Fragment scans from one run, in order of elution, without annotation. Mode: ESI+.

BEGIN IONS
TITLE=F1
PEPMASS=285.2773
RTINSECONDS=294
82.9256 11
84.0918 11
109.0731 14
110.0727 13
119.0830 13
121.1044 16
130.0781 12
140.0508 24
161.0879 11
167.0603 75
170.9616 14
174.8810 11
185.0701 100
186.0661 12
195.0537 18
197.0972 11
213.0642 26
238.0953 40
239.1024 13
256.1347 11
268.1283 12
283.2007 11
END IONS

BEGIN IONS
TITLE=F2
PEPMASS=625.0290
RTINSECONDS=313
393.9702 4
477.9876 6
540.0045 13
558.0132 6
622.0281 100
623.0299 34
END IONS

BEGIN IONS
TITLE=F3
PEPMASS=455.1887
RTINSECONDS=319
86.0959 10
112.1145 10
167.0592 15
185.0699 31
186.0708 14
190.1221 10
195.0548 18
212.0797 24
213.0669 14
213.1650 10
235.1055 11
242.1214 13
262.1328 12
267.1106 9
271.1312 9
280.1426 100
281.1467 24
292.0277 10
296.0978 43
296.1455 16
308.1393 13
331.2151 13
END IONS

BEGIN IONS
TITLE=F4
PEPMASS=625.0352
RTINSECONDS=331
477.9878 7
540.0049 15
558.0145 6
622.0287 100
623.0311 37
END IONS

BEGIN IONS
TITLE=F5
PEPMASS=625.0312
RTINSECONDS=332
393.9695 4
477.9882 7
540.0046 13
541.0078 4
558.0148 6
622.0285 100
623.0306 36
END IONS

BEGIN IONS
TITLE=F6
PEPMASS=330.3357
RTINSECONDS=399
88.0742 7
95.9577 10
102.0908 10
107.0584 7
116.0592 8
121.0607 6
123.0437 7
150.0612 7
160.0326 6
164.9301 7
197.0582 7
211.1124 7
213.1273 7
243.1214 7
253.0867 7
269.1531 8
275.1357 7
286.2992 7
301.1676 7
312.3293 7
327.1849 8
330.3354 100
END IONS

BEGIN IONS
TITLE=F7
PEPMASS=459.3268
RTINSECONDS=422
90.9714 4
122.0535 4
135.0626 4
137.1380 4
156.0917 4
160.0980 4
199.0948 4
201.0883 4
204.0617 4
213.8592 5
219.1736 4
255.0416 4
287.1669 5
291.9428 4
295.1100 7
296.2105 5
299.1668 4
316.1268 4
318.1516 4
355.1447 4
367.0082 4
459.3283 100
END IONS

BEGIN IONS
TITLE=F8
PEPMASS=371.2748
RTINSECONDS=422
83.0506 4
95.0913 3
107.0852 4
108.8822 3
133.1003 7
159.0309 4
162.0354 4
166.1040 4
181.0995 4
192.1365 3
198.0080 4
209.1185 3
268.2576 3
270.8727 4
305.0991 4
309.2801 4
327.2280 3
328.1240 3
328.2344 13
329.1416 3
329.9738 4
371.2759 100
END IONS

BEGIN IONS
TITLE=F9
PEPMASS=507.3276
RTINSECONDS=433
80.9501 5
98.0388 5
126.0563 4
127.0401 5
167.0815 4
171.0644 8
185.0099 5
186.0902 5
195.0849 5
223.1021 4
231.1178 5
245.1216 5
246.0156 4
255.1370 4
260.1365 4
381.1837 4
417.2271 4
421.2254 8
421.2767 4
446.1911 4
505.3489 4
507.3254 100
END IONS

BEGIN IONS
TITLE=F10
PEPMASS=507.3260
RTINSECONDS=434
95.0894 6
98.9917 7
115.0848 7
150.0155 7
156.0744 13
171.0643 13
177.0723 7
186.0833 6
188.9701 6
213.8011 6
220.0338 10
240.9507 7
243.1145 6
259.1371 10
290.9385 8
310.1964 7
317.2129 7
325.2464 6
362.9034 7
382.1846 7
422.2259 6
507.3272 100
END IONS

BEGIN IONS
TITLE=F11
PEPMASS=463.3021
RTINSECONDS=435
111.0458 10
127.0737 9
145.0996 7
156.0793 17
157.0767 9
164.9175 9
182.0826 7
186.0902 17
231.0634 7
233.1226 9
242.0256 9
281.0326 9
293.2214 7
301.1747 8
317.0076 7
323.2920 12
329.2197 7
337.1769 9
345.1914 7
345.2370 27
378.1926 8
463.2997 100
END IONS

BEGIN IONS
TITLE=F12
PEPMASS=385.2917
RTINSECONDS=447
80.9554 13
109.1002 11
144.1220 11
158.0798 11
164.9303 10
165.0707 11
182.1149 13
185.1154 10
197.1281 13
198.0921 12
219.0619 10
274.1410 10
283.0590 20
324.1797 11
327.2303 46
328.2347 27
329.2594 11
339.0516 10
343.1191 10
343.2163 11
383.3048 25
385.2910 100
END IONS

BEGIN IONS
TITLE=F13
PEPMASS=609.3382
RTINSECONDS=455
113.0637 5
180.8857 5
217.1245 5
270.9742 5
285.2067 6
291.2231 5
291.9362 6
293.1998 6
295.1579 5
299.2632 5
308.2844 5
310.1859 4
313.2049 7
322.2422 5
327.2286 54
328.2355 10
329.2353 5
339.2414 7
343.2228 5
376.0425 5
419.8907 4
609.3371 100
END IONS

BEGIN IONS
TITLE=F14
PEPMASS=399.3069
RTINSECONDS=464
105.0728 9
115.9604 10
117.9610 13
120.0830 9
120.9580 8
137.1032 7
140.0679 8
149.9985 8
157.0194 8
173.9911 8
188.0667 9
202.9021 9
211.1413 8
217.1069 8
238.9308 8
251.1301 8
254.1315 11
260.1300 8
287.1266 8
312.9401 8
351.9568 8
399.3077 100
END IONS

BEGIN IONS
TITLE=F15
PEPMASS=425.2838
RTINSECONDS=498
94.0764 10
107.0543 7
142.9812 9
147.1227 9
151.0422 7
151.0642 8
159.1113 8
173.0040 9
184.0135 8
184.8909 8
189.0173 8
196.8685 7
197.0889 8
208.1510 7
228.2649 7
259.1627 9
265.2524 7
271.1574 7
373.1341 8
381.3185 7
423.4090 7
425.2837 100
END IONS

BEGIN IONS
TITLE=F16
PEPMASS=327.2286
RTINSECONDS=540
91.0492 8
95.0856 10
101.0972 9
103.0956 9
124.0868 10
133.0628 10
145.0973 10
160.9090 9
165.1193 13
175.1468 9
189.8730 10
196.2027 12
204.1187 9
220.1195 9
222.1235 11
230.1339 10
238.1113 11
255.1943 10
285.2797 11
301.0680 9
325.2105 16
327.2325 100
END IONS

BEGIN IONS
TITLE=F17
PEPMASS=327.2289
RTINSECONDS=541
90.9772 11
97.1062 8
110.0261 7
119.0680 9
137.1291 9
141.0697 8
147.1158 12
162.9122 10
165.1168 8
170.1039 10
173.1428 9
181.1051 10
184.8884 9
191.0966 8
217.8839 8
235.9050 8
265.8616 9
280.0507 13
284.2926 10
288.2528 8
325.2120 9
327.2302 100
END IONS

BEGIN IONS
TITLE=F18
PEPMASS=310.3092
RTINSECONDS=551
53.0477 8
95.0855 10
102.0931 9
115.0507 8
121.0323 10
122.0272 11
125.0251 10
128.1020 7
135.0603 8
138.9973 7
139.0910 11
151.1082 7
164.8730 7
168.8653 8
184.0135 7
226.1766 7
230.1518 8
238.8940 7
256.2523 8
258.8684 8
268.2652 8
310.3087 100
END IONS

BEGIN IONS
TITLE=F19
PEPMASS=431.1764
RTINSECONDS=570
124.0889 5
137.0799 6
184.8872 6
190.9041 5
217.1244 6
229.0056 5
240.0782 5
242.1926 5
265.1748 5
267.1113 5
280.0887 5
285.1361 6
296.8062 5
347.0071 5
375.2450 5
399.1205 5
415.0292 5
415.1473 12
416.1549 10
428.3067 5
429.3125 10
431.1762 100
END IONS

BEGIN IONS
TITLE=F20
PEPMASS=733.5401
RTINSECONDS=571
82.9456 16
111.1212 14
161.1183 12
185.8815 12
190.9040 15
191.1761 11
200.0102 12
207.1228 11
210.1289 11
245.8504 12
266.9028 11
294.2161 14
372.0943 11
389.1525 11
393.2984 17
397.3196 12
503.2865 13
591.5285 22
592.5431 15
647.0371 12
687.3890 11
733.5403 100
END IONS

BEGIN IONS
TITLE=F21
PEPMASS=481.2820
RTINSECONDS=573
119.0830 7
137.1287 8
159.0058 8
165.0910 10
197.1308 7
205.0738 8
212.1129 7
223.1465 7
229.0223 7
257.2303 8
270.1339 9
287.2343 10
309.1924 9
317.0110 8
320.2185 7
355.1860 7
367.2368 9
403.3728 9
433.2325 8
441.3128 10
446.0608 8
481.2841 100
END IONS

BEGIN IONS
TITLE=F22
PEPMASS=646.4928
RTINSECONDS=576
81.0699 6
85.0974 5
95.0894 6
97.1022 10
109.1064 5
111.1199 7
135.1135 5
138.9082 5
191.0717 5
233.1257 5
255.1623 6
283.2596 6
291.2437 7
293.2043 7
349.2323 6
350.2360 5
351.2374 5
418.3524 5
448.5328 5
507.4416 24
591.0571 6
646.4924 100
END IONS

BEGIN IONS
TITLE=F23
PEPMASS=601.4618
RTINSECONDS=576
102.0909 2
150.0155 2
177.1332 2
181.9486 2
184.8882 2
223.8895 2
245.1932 1
248.0933 2
257.8524 2
291.1081 2
315.1770 2
318.0880 2
369.1936 2
383.1062 2
393.2964 2
405.1754 2
419.3573 2
473.1303 2
580.6315 2
598.8875 2
599.4524 2
601.4631 100
END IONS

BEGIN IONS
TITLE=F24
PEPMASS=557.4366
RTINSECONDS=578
102.0708 1
113.0362 2
188.1049 1
190.9152 1
219.0560 2
231.1027 2
260.0884 2
273.1874 1
275.1292 2
284.8187 2
343.1595 1
384.1846 2
389.1643 1
461.1955 2
485.3709 2
499.0724 1
513.1763 1
527.3398 2
554.5166 3
555.2863 1
555.4766 1
557.4353 100
END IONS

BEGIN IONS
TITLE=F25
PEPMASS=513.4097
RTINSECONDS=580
50.9721 1
101.0691 1
109.0980 2
133.1085 1
151.1155 1
169.9275 1
181.0915 1
200.0636 1
230.0522 1
231.1298 1
287.1602 1
290.9689 1
303.2202 1
303.8297 1
303.9821 1
325.8057 1
329.9629 2
343.2257 1
426.6873 1
465.5297 1
511.3959 1
513.4108 100
END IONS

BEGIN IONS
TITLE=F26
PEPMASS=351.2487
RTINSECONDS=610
86.0949 100
104.0463 58
123.1254 58
124.0867 54
127.1029 78
156.1340 55
158.1048 60
162.9172 69
170.1661 71
172.1320 57
180.8697 75
217.0864 55
225.1286 53
249.1904 59
270.2255 57
279.0834 56
284.3067 56
298.3081 59
303.1131 60
305.1826 63
315.1841 54
349.2065 81
END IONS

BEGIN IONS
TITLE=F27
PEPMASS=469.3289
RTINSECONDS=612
109.1043 49
111.1192 54
138.9082 39
148.9853 42
155.0653 44
163.0974 44
177.0539 44
193.1270 46
198.8566 50
203.1372 40
218.0217 54
246.0905 46
271.9371 46
290.8166 48
305.0785 55
325.8095 42
329.1631 63
349.6858 47
357.1819 41
428.3809 42
467.4404 42
469.3224 100
END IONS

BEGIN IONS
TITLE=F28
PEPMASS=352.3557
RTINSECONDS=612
86.0975 6
121.0958 5
132.1654 7
133.1063 4
141.0885 5
142.0937 5
142.9503 5
143.1049 5
145.0494 5
148.0887 5
151.0692 5
166.9839 5
177.0327 5
181.9539 5
221.1468 5
267.1237 4
284.2939 5
307.1965 4
309.1261 5
309.1995 7
320.1724 5
352.3544 100
END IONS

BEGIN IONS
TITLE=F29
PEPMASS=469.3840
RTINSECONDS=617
82.9464 11
90.9784 17
101.0612 16
116.0315 10
184.8870 10
185.0262 12
187.0977 10
218.0717 9
229.1218 12
240.9971 10
243.1279 10
259.0829 10
259.1277 11
283.0324 11
287.1808 10
303.2378 11
341.2073 11
355.2800 11
420.2576 10
466.3627 10
467.3246 11
469.3836 100
END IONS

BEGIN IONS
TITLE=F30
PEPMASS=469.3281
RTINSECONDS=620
104.9710 88
109.1002 87
159.1138 78
163.0036 100
176.0767 78
185.8871 93
189.0160 87
189.0659 75
190.9043 91
210.0656 79
219.0562 87
242.8398 88
253.1155 84
269.0800 79
295.1001 84
327.2251 78
329.2488 97
389.3411 76
395.3256 84
408.3428 94
450.0374 79
466.4829 85
END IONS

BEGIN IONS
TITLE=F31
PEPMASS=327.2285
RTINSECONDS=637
64.9012 9
96.9241 8
116.9712 8
144.0815 12
145.0710 7
157.0170 9
158.1499 10
158.9613 7
175.9949 8
182.0988 8
185.0938 8
185.1560 9
186.9672 8
192.8735 12
213.8798 8
222.8617 7
228.9052 10
240.2786 9
278.7316 7
325.2131 8
325.2822 9
327.2303 100
END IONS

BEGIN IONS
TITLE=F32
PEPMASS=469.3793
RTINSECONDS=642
101.0702 9
104.9771 13
133.9837 9
175.0074 8
175.0337 10
177.0512 10
191.9025 9
211.0317 9
218.0775 9
251.2026 9
263.2782 9
270.2745 9
287.1725 24
301.1323 9
309.1192 8
317.9037 9
327.2299 8
347.9669 10
382.1848 10
467.2213 9
467.3995 17
469.3836 100
END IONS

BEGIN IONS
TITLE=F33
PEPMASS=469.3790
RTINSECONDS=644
132.9871 9
135.1136 7
145.9750 7
146.9155 8
155.9876 10
162.9959 7
168.9909 7
169.0736 8
191.1076 8
213.0173 7
241.1329 8
248.0872 8
287.1748 28
291.1490 9
301.1714 8
317.0750 9
340.1800 8
341.1853 10
343.2150 11
345.2877 9
467.2629 9
469.3820 100
END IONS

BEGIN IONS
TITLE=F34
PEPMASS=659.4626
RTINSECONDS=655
95.0818 7
107.9738 5
113.1379 6
148.9829 6
164.0136 5
184.9805 6
186.1014 10
245.1096 6
247.0335 6
259.0992 5
263.1335 6
327.2360 5
335.2127 6
343.0571 6
420.2600 6
442.1451 5
444.2081 5
478.2077 5
483.3376 5
491.2831 6
644.6136 5
659.4622 100
END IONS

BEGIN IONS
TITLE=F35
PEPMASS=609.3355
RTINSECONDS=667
141.0484 14
147.0095 11
158.9583 12
159.0486 12
162.9072 12
175.0337 11
177.0592 11
185.8898 12
190.9098 11
265.9783 12
288.1517 10
302.8365 12
327.2247 19
333.2572 12
343.2224 11
366.9667 10
373.2496 13
539.4484 10
561.4662 13
567.4401 10
607.1027 14
609.3346 100
END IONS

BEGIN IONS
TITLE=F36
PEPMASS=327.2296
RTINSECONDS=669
98.9642 14
115.9671 12
116.1108 13
117.9606 14
158.9886 12
169.1049 12
192.8788 17
202.8706 16
205.1284 14
210.8879 12
212.8783 21
213.0204 12
215.9002 17
217.8844 13
220.8662 22
222.9718 13
233.8967 25
234.9049 12
235.8942 17
241.8684 13
245.8899 12
327.2303 100
END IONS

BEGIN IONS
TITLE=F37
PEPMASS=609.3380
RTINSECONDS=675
143.0836 8
148.9259 11
163.0012 10
220.9136 10
226.9668 12
234.0343 9
274.9219 8
281.0797 10
307.1829 8
311.2971 8
313.9893 10
315.2021 8
326.3088 10
327.2306 9
354.9731 10
375.1840 9
421.2202 9
421.2487 9
439.2316 9
473.1613 8
604.8571 10
609.3379 100
END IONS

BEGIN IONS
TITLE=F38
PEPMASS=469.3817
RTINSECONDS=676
124.0934 13
160.9890 11
164.1170 10
172.9922 11
185.0072 10
198.9980 12
200.9955 10
208.1741 11
209.0095 12
210.0482 13
232.9831 11
246.0905 11
267.1173 12
284.2944 11
295.1170 12
343.2207 13
361.1941 10
375.2683 10
420.2456 12
431.1914 11
467.3315 12
469.3817 100
END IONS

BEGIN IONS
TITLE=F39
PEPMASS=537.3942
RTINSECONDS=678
140.0399 8
158.9597 9
175.0374 8
177.0541 8
183.0578 8
196.1806 9
199.0208 8
213.0145 9
231.1635 7
232.1619 8
274.7995 8
284.8144 8
345.1439 8
354.0000 8
355.2503 8
381.7986 24
408.7798 7
444.8239 9
503.9653 10
534.4830 11
535.3268 22
537.3901 100
END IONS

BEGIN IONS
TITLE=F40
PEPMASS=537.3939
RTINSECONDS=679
90.9729 6
111.0816 6
155.9753 5
158.9635 18
160.0354 5
170.9684 7
177.0486 5
180.8779 6
184.1057 6
212.8956 6
232.1134 6
246.1095 5
249.0558 5
278.1580 5
301.2104 5
327.2362 8
351.2491 5
371.2020 6
491.3192 6
513.3888 5
535.3285 24
537.3920 100
END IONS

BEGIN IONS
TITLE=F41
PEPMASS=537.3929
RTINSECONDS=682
90.9753 2
135.0004 2
143.0170 2
163.0046 2
190.9057 2
211.0376 2
219.1209 2
282.2772 3
284.3147 2
301.0439 2
301.2150 3
311.3004 2
312.1497 2
313.9399 2
354.9729 2
355.2651 2
369.2044 4
371.1903 2
534.4752 2
535.3266 8
535.3937 2
537.3937 100
END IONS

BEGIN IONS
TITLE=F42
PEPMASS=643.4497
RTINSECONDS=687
90.9798 7
149.1358 6
151.1477 5
177.1098 4
179.0063 5
203.0102 6
217.0722 5
245.1191 6
278.1980 4
299.2535 14
303.1103 4
317.1712 5
393.3131 5
397.0670 5
422.9153 6
437.2520 5
540.7863 5
575.4633 100
576.4678 32
577.4644 9
577.9584 5
640.5880 6
END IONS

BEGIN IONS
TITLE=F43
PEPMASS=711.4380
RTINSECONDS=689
157.9952 10
158.9714 12
283.2600 10
284.2781 11
368.3241 11
383.2198 10
439.2076 11
465.1878 11
474.1479 12
496.2444 10
532.9703 10
575.4634 100
576.4676 21
578.4315 13
607.3880 14
608.3923 12
609.3903 13
663.4301 13
664.4655 23
707.6064 15
708.7596 10
711.4343 41
END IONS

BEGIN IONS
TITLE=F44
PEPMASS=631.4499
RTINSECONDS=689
158.9662 9
221.1059 9
229.0319 8
263.2303 8
299.1366 8
306.8976 9
309.1861 7
325.1682 11
327.2288 11
332.9787 8
339.1548 8
361.2383 8
455.9820 8
498.2301 8
500.1487 9
563.4648 100
563.5460 10
564.4664 20
569.3507 8
583.4956 8
622.0212 10
631.4485 19
END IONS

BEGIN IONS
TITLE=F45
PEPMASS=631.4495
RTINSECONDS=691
90.9787 14
173.0147 9
227.0355 11
259.1342 11
261.1379 9
263.8269 12
271.0759 16
287.1911 10
329.2524 9
399.2956 11
408.1902 10
531.3923 10
563.4642 100
563.5471 13
563.5972 11
563.6473 10
564.4644 45
565.4529 11
565.4717 15
570.3702 11
629.4498 12
629.4877 10
END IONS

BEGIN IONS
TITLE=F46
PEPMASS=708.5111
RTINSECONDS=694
117.0551 16
158.9684 11
287.9730 11
321.2548 10
373.2266 15
383.1493 11
439.2029 29
439.2530 13
440.2016 10
471.1483 11
495.2620 74
496.2732 17
551.3257 100
552.3276 33
576.4619 10
607.3873 71
608.3965 40
609.4142 19
663.4532 77
664.4547 28
665.4636 24
666.4579 17
END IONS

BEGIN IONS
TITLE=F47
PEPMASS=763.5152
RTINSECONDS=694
90.9734 8
100.8795 8
101.0713 100
101.0932 9
102.0742 12
103.0734 8
140.0775 9
158.9609 8
170.9216 9
178.1135 8
229.0768 8
238.0501 10
246.9271 10
254.1380 10
287.0697 8
409.1265 8
495.2630 10
561.0613 8
563.4674 10
578.5025 8
609.3997 9
763.5140 14
END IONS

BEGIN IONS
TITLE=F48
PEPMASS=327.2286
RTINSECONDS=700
90.9772 17
117.9688 19
126.9709 16
194.8737 15
195.8745 16
202.8742 15
215.8882 33
220.8722 21
222.8613 17
231.8622 20
232.8570 20
233.9020 38
234.9037 22
238.8817 20
240.8759 19
243.8895 27
245.0442 16
255.1120 15
256.1035 17
267.1891 15
325.3220 16
327.2304 100
END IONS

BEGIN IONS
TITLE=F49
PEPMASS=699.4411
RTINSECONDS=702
110.1056 10
158.9659 18
162.0132 12
163.0014 15
174.1884 12
191.0311 11
250.1552 10
279.1837 12
299.2550 17
300.2518 11
323.1608 10
365.1269 10
369.2749 10
467.1753 15
532.1038 10
563.4636 100
563.5870 14
564.4603 35
565.4673 23
566.4833 11
569.4460 10
585.4375 10
END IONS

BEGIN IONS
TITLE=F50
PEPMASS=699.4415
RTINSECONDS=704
90.9792 10
95.0877 9
110.0680 12
158.9649 8
177.1257 10
181.9490 11
252.8788 9
293.1405 10
299.2606 10
312.2486 8
315.1955 13
341.1382 11
359.2180 12
399.2367 8
480.2968 10
501.2075 8
506.6737 15
563.4644 100
563.5411 12
564.4606 32
565.4893 10
633.5142 10
END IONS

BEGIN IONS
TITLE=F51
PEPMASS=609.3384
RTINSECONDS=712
125.0253 20
164.0052 20
164.9306 15
172.1062 16
217.0839 15
218.9241 16
228.9627 15
240.0757 16
251.0550 13
291.1223 14
301.1926 12
328.2326 14
329.1987 13
329.2480 18
333.2686 13
357.2765 13
407.1592 16
427.1648 12
459.1157 13
552.3153 14
561.3351 12
609.3372 100
END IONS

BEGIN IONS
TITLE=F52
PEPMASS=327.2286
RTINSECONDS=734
115.9617 13
116.9739 46
119.9592 10
158.9678 24
190.9039 19
196.1697 12
202.8772 12
210.8836 22
211.8827 13
215.8869 20
217.8869 15
222.8624 11
228.8980 15
229.8955 10
231.8867 11
233.9008 15
243.8870 14
245.8792 22
247.9030 11
263.9017 12
325.2109 11
327.2294 100
END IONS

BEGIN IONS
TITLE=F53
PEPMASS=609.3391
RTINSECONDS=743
162.9937 10
177.0436 10
192.1287 12
193.0141 14
204.0622 9
222.0498 11
231.0670 12
233.0761 9
269.0249 10
273.1880 10
301.1409 10
302.1351 9
315.1953 9
327.2251 10
329.2511 11
330.0396 11
389.1926 9
390.9689 11
477.0610 10
592.8624 10
606.3300 11
609.3359 100
END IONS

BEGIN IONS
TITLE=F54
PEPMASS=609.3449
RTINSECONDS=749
107.9718 9
132.9874 8
170.0265 10
176.9776 10
210.0602 11
224.9085 11
233.1327 10
234.9296 9
268.0772 9
270.9750 9
301.2085 12
306.9465 10
330.2428 9
335.1512 9
353.2530 10
360.1342 9
373.2159 9
374.2649 9
386.2066 11
442.8606 10
607.3286 9
609.3394 100
END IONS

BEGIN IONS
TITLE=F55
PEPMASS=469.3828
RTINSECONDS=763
107.9677 9
160.0155 10
169.0068 8
169.0455 9
170.9634 11
182.8940 10
190.9102 10
209.0243 9
220.0432 10
234.0255 8
239.1312 12
255.1281 8
301.1633 10
309.1024 8
315.1919 10
343.2304 8
357.1978 9
421.2492 8
422.2166 8
466.5296 11
467.5404 21
469.3816 100
END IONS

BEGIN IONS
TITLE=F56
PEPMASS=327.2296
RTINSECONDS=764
115.9673 12
117.9553 16
118.9685 21
126.9679 12
133.9726 12
147.0195 11
158.9623 21
186.2258 24
190.0406 11
190.9082 12
194.8690 11
215.8881 28
228.9016 19
230.8615 16
230.8878 16
233.8976 25
235.8928 14
236.9049 11
243.8878 18
245.8815 14
325.2170 21
327.2327 100
END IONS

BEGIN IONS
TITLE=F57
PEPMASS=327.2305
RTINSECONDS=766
87.0302 10
100.9597 10
190.8966 12
192.8688 15
201.0356 12
202.8583 17
210.8823 13
215.8918 23
217.8863 11
220.8682 17
222.8661 18
228.8949 12
233.8967 28
238.8777 23
243.8869 19
246.9121 11
251.9182 13
261.8949 11
263.8890 10
285.1573 15
325.2158 24
327.2290 100
END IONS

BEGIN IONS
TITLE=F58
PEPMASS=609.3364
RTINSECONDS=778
237.9983 9
245.1160 8
252.9547 8
280.0977 8
301.2007 15
302.2127 9
316.1843 9
325.2256 13
327.2282 13
340.9436 9
357.0737 8
370.2111 8
371.1985 10
373.2041 9
374.0917 9
445.0717 10
474.1706 9
475.2524 8
559.4906 9
563.3810 8
606.6790 9
609.3412 100
END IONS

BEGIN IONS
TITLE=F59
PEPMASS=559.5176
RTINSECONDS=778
146.9857 9
190.9129 9
210.0486 11
218.0515 10
218.0750 10
263.1659 9
272.9679 9
292.1441 11
325.2185 11
330.8997 9
341.2299 9
355.1195 10
377.2277 10
423.2388 9
427.1690 9
441.2931 9
475.2914 10
497.2945 10
527.9529 11
557.4341 37
557.5223 12
559.5159 100
END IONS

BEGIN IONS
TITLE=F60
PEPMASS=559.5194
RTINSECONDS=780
101.0674 14
149.0242 12
150.9913 14
158.9680 12
161.0354 12
189.9966 11
204.0623 12
220.9995 13
232.0440 14
249.9131 11
305.0340 11
305.8886 10
328.2330 11
340.9729 12
356.9986 12
373.2099 11
422.0777 12
433.0723 11
443.0528 12
493.3882 11
557.4302 50
559.5163 100
END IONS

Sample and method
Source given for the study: environmental samples
Acquired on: maXis
Preparation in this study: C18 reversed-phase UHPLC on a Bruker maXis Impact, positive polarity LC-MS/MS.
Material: bacterial isolate
Setting: cave
Data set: Cave Bacteria Metabolic Profiling
